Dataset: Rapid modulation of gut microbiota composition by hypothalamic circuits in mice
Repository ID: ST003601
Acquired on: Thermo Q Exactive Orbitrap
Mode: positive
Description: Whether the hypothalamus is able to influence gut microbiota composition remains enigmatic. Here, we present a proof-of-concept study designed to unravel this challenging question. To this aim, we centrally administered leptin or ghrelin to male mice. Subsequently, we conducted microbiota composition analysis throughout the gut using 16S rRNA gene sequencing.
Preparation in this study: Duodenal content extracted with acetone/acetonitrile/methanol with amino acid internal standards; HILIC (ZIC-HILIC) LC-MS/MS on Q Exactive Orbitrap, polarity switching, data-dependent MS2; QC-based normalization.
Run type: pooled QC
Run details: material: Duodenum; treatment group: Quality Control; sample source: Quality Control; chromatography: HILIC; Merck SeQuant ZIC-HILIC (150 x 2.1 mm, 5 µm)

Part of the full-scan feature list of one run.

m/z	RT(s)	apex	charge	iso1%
64.7772	809	1.8e5	-	-
443.5889	809	1.3e5	-	-
71.0708	809	1.1e5	-	-
118.0899	809	1.1e5	-	-
95.0625	809	9.7e4	-	-
455.2599	809	8.6e4	-	-
137.0709	809	5.3e4	-	-
308.0903	812	1.1e6	-	-
371.1686	812	7.7e5	1	14
382.2260	812	7.2e5	2	43
131.0814	812	6.2e5	-	-
117.0658	812	6.0e5	-	-
86.0964	812	5.0e5	-	-
203.1391	812	4.4e5	-	-
376.2954	812	3.4e5	-	-
231.1700	812	3.1e5	-	-
215.1388	812	2.7e5	-	-
112.0505	812	2.6e5	-	-
83.0405	812	2.6e5	-	-
591.3498	812	2.3e5	-	-
387.2963	812	2.1e5	-	-
180.1018	812	2.0e5	-	-
217.1544	812	1.8e5	-	-
173.1286	812	1.8e5	-	-
226.1185	812	1.3e5	-	-
155.0926	812	1.3e5	-	-
300.2011	812	1.0e5	-	-
196.0968	812	9.0e4	-	-
200.1031	812	6.9e4	-	-
148.0798	812	6.7e4	-	-
183.0843	812	5.6e4	-	-
266.1596	815	5.6e5	-	-
161.0920	815	4.3e5	-	-
148.0968	815	4.1e5	-	-
515.3544	815	2.7e5	-	-
83.0809	815	2.1e5	-	-
157.0971	815	9.7e4	-	-
380.3263	815	8.5e4	-	-
93.0650	815	7.9e4	-	-
140.0705	815	7.8e4	-	-
136.0426	815	7.4e4	-	-
122.0843	818	1.7e6	-	-
62.0603	818	1.6e6	-	-
163.0712	818	6.9e5	-	-
138.1025	818	5.6e5	-	-
86.0964	818	5.6e5	-	-
368.2288	818	5.1e5	-	-
189.1232	818	3.9e5	-	-
111.0441	818	3.2e5	-	-
70.0652	818	3.2e5	-	-
60.0811	818	3.0e5	-	-
204.0978	818	3.0e5	-	-
187.1077	818	2.3e5	-	-
75.0634	818	1.8e5	-	-
175.1075	818	1.7e5	-	-
352.2957	818	1.7e5	-	-
106.0685	818	1.4e5	-	-
114.0558	818	1.3e5	-	-
182.0923	818	1.3e5	-	-
152.0818	818	1.1e5	-	-
142.0612	818	1.1e5	-	-
105.0699	818	1.0e5	-	-
205.0971	818	1.0e5	-	-
153.1021	818	9.1e4	-	-
134.1061	818	8.1e4	-	-
213.1232	818	7.9e4	-	-
171.1128	818	7.8e4	-	-
185.0921	818	7.7e4	-	-
222.1488	818	7.4e4	-	-
114.1276	818	7.1e4	-	-
166.0938	818	7.0e4	-	-
131.1203	818	6.9e4	-	-
176.1029	818	6.9e4	-	-
142.1168	818	6.1e4	-	-
90.0780	818	5.1e4	-	-
275.1346	821	1.2e6	-	-
387.2707	821	5.5e5	-	-
114.0990	821	3.0e5	-	-
456.3176	821	2.8e5	-	-
608.0881	821	2.7e5	-	-
157.0607	821	2.4e5	-	-
542.0682	821	1.7e5	-	-
136.0756	821	1.2e5	-	-
138.0580	821	1.0e5	-	-
233.1065	821	9.7e4	-	-
451.2657	821	7.7e4	-	-
630.0703	821	7.3e4	-	-
502.4974	821	7.0e4	-	-
138.0549	821	6.0e4	-	-
116.0670	821	5.8e4	-	-
122.0681	821	5.3e4	-	-
149.0711	821	4.8e4	-	-
324.0587	825	1.8e5	-	-
204.0866	825	1.8e5	-	-
183.9885	825	5.2e4	-	-
366.2129	825	4.7e4	-	-
114.0822	825	4.5e4	-	-
261.1190	828	4.8e5	-	-
372.2236	828	2.2e5	-	-
613.3424	828	1.2e5	-	-
283.1009	828	1.2e5	-	-
437.2503	831	7.0e5	1	20
374.1819	831	3.1e5	-	-
329.1929	831	2.8e5	-	-
430.3020	831	1.5e5	-	-
219.1288	831	1.4e5	-	-
291.1293	831	9.8e4	-	-
81.0418	831	9.8e4	-	-
474.2914	831	6.6e4	-	-
351.7000	831	6.5e4	-	-
223.9882	831	5.4e4	-	-
164.0082	831	4.2e4	-	-
100.0757	834	1.6e6	-	-
144.9821	834	9.9e5	-	-
114.0695	834	8.1e5	1	16
114.0342	834	3.0e5	-	-
142.0264	834	2.7e5	-	-
110.0599	834	1.5e5	-	-
560.3183	834	1.4e5	1	35
123.0995	834	7.0e4	-	-
501.3384	834	6.6e4	-	-
416.2859	834	6.5e4	-	-
419.2400	834	6.0e4	-	-
179.1179	834	5.7e4	-	-
782.5671	834	5.1e4	-	-
228.1221	834	4.5e4	-	-
172.1080	834	4.5e4	-	-
324.2891	834	4.4e4	-	-
193.0819	838	1.5e6	-	-
227.1249	838	1.3e6	1	8
234.1082	838	1.0e6	-	-
114.0623	838	7.6e5	-	-
136.0481	838	6.9e5	-	-
303.1448	838	6.1e5	-	-
88.1120	838	4.5e5	-	-
114.0910	838	1.7e5	-	-
294.1292	838	1.5e5	-	-
348.0699	838	1.1e5	-	-
345.2490	838	1.0e5	-	-
411.2344	838	9.2e4	-	-
419.1878	838	7.0e4	-	-
81.0250	838	6.5e4	-	-
204.1341	838	5.2e4	-	-
538.2975	838	5.1e4	-	-
199.0012	838	4.7e4	-	-
150.1277	838	4.1e4	-	-
199.1804	838	4.0e4	-	-
500.2458	838	3.7e4	-	-
245.1857	841	4.5e5	-	-
425.2504	841	3.9e5	-	-
387.2711	841	3.4e5	-	-
340.1975	841	2.8e5	-	-
360.1660	841	9.5e4	-	-
302.2182	841	5.6e4	-	-
99.0553	841	5.5e4	-	-
255.1334	841	3.9e4	-	-
359.2648	844	8.2e5	1	16
114.0997	844	2.8e5	-	-
247.1034	844	2.4e5	-	-
334.6625	844	2.3e5	-	-
107.9669	844	1.8e5	-	-
83.0811	844	1.6e5	-	-
470.3082	844	1.1e5	-	-
114.0767	844	1.1e5	-	-
142.9479	844	9.9e4	-	-
194.0482	844	5.4e4	-	-
242.1494	844	4.5e4	-	-
373.3138	844	4.3e4	-	-
391.2365	847	1.6e5	-	-
534.3026	847	8.5e4	-	-
158.9640	847	4.8e4	-	-
100.0757	850	1.7e6	-	-
220.0927	850	3.8e5	-	-
460.3128	850	3.7e5	-	-
379.1455	850	1.6e5	-	-
362.7585	850	1.3e5	-	-
614.8428	850	1.1e5	-	-
361.2076	850	6.8e4	-	-
199.1077	850	6.1e4	-	-
126.0914	850	4.9e4	-	-
446.2971	850	4.6e4	-	-
170.0811	850	3.9e4	-	-
141.1134	854	8.5e5	-	-
146.0811	854	6.7e5	-	-
456.2927	854	3.6e5	-	-
614.3865	854	3.1e5	-	-
363.2053	854	2.1e5	-	-
228.6498	854	1.7e5	-	-
127.0325	854	1.6e5	-	-
441.2453	854	1.6e5	-	-
417.2452	854	1.5e5	-	-
140.0817	854	1.4e5	-	-
231.1701	854	1.4e5	-	-
81.0423	854	1.4e5	-	-
486.3036	854	1.4e5	-	-
173.0784	854	1.1e5	-	-
545.3397	854	1.1e5	-	-
181.9882	854	1.0e5	-	-
152.0220	854	8.4e4	-	-
130.1086	854	7.8e4	-	-
